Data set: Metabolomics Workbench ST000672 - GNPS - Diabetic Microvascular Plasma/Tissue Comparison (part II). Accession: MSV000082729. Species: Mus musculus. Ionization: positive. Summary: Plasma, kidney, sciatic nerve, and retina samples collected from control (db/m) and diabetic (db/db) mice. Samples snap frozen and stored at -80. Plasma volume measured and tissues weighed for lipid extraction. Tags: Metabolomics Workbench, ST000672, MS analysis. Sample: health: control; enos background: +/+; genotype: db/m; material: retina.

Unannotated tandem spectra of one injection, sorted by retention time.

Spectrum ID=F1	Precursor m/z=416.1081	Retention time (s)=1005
#peak_mz, Rel. Int.
416.111, 45
399.326, 14
399.241, 6
397.917, 2
355.959, 2
355.915, 4
355.894, 3
330.971, 2
311.900, 4
235.890, 2
133.980, 2
102.129, 7
89.117, 2
88.113, 100

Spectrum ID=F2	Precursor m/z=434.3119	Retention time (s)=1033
#peak_mz, Rel. Int.
434.311, 100
417.333, 4
399.322, 7
381.310, 3
374.000, 8
373.971, 4
373.958, 9
356.940, 14
353.316, 4
351.200, 5
333.156, 3
296.917, 7
102.128, 6
88.113, 53

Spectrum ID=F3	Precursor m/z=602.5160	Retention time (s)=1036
#peak_mz, Rel. Int.
602.513, 100
567.447, 2
555.269, 1
542.265, 2
537.259, 3
525.213, 2
507.166, 1
417.264, 3
416.260, 1
413.263, 1
385.328, 1
384.318, 2
212.117, 7
88.113, 33

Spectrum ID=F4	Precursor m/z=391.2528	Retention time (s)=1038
#peak_mz, Rel. Int.
279.159, 7
261.149, 2
167.034, 12
149.024, 100
121.029, 2
113.133, 2
71.088, 3
57.073, 2

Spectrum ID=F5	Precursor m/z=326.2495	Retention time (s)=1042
#peak_mz, Rel. Int.
326.245, 76
309.225, 16
309.190, 4
309.162, 5
266.150, 4
265.986, 4
265.955, 10
239.148, 7
183.101, 4
181.014, 5
107.967, 6
102.129, 5
89.117, 5
88.113, 100

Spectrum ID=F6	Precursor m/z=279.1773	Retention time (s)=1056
#peak_mz, Rel. Int.
219.091, 17
219.054, 21
219.019, 3
205.085, 5
201.047, 18
177.044, 2
159.033, 67
158.996, 30
158.013, 2
149.023, 48
121.029, 2
98.976, 100
88.113, 17
54.988, 2

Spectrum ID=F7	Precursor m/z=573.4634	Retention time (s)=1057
#peak_mz, Rel. Int.
573.464, 100
513.258, 2
513.225, 4
513.201, 2
469.152, 2
453.189, 6
440.378, 2
415.277, 3
414.279, 2
412.346, 4
384.319, 3
356.280, 3
102.132, 2
59.063, 23

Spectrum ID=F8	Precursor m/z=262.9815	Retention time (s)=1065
#peak_mz, Rel. Int.
262.981, 100
203.112, 39
203.076, 23
203.032, 6
162.008, 6
143.055, 49
143.019, 19
142.975, 6
132.138, 92
104.992, 40
101.950, 11
101.009, 31
86.098, 10
82.999, 21

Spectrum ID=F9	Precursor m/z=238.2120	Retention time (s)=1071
#peak_mz, Rel. Int.
238.212, 20
221.154, 3
196.144, 6
196.110, 2
179.083, 1
154.098, 2
154.062, 1
137.036, 1
136.922, 2
112.051, 2
89.117, 4
88.113, 100
84.082, 3

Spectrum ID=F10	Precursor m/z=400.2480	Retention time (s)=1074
#peak_mz, Rel. Int.
400.249, 56
383.282, 23
382.317, 2
313.194, 2
278.868, 2
277.218, 2
271.154, 23
209.114, 3
183.101, 2
165.092, 3
121.065, 5
102.130, 3
88.113, 100
88.078, 2

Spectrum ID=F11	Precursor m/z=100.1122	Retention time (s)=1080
#peak_mz, Rel. Int.
100.114, 87
83.088, 72
58.068, 2
58.035, 1
55.058, 100
53.042, 5

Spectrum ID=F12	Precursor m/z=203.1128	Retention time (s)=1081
#peak_mz, Rel. Int.
203.113, 43
186.128, 3
161.065, 8
155.083, 2
144.057, 3
143.054, 64
143.019, 14
125.032, 3
111.010, 3
102.092, 9
101.973, 3
101.008, 69
82.999, 100
60.044, 4

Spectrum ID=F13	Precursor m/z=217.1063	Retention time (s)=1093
#peak_mz, Rel. Int.
217.105, 100
200.152, 5
200.100, 5
173.079, 4
171.121, 4
159.039, 5
158.015, 7
157.017, 43
155.069, 10
114.929, 5
114.919, 6
111.043, 4
98.976, 75
54.990, 5

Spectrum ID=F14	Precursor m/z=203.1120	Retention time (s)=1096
#peak_mz, Rel. Int.
203.114, 32
186.111, 6
162.002, 5
161.063, 6
151.071, 5
143.056, 92
143.018, 15
142.975, 5
119.021, 4
111.005, 4
102.094, 9
101.950, 9
101.010, 80
83.000, 100

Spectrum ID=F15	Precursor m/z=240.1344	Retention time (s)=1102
#peak_mz, Rel. Int.
240.135, 100
223.146, 3
223.115, 8
198.120, 4
198.086, 8
195.121, 7
181.096, 4
180.979, 8
157.975, 5
157.099, 4
149.022, 4
138.965, 4
127.087, 53
85.040, 21

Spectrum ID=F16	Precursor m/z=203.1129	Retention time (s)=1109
#peak_mz, Rel. Int.
203.114, 26
186.114, 6
161.063, 8
161.031, 4
143.055, 80
143.022, 18
125.024, 4
119.019, 5
111.004, 4
102.092, 6
101.970, 4
101.952, 7
101.009, 73
82.999, 100

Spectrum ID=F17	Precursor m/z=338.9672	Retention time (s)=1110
#peak_mz, Rel. Int.
338.968, 100
279.060, 5
279.038, 11
278.916, 4
256.964, 79
219.054, 11
219.018, 38
214.957, 5
180.978, 7
174.939, 11
159.030, 6
158.995, 43
102.129, 8
98.977, 28

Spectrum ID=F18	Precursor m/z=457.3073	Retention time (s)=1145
#peak_mz, Rel. Int.
457.303, 100
397.289, 11
397.193, 4
397.010, 14
396.957, 4
374.948, 7
374.184, 4
353.016, 7
337.206, 4
292.965, 4
256.966, 18
216.951, 8
88.114, 24
59.064, 8
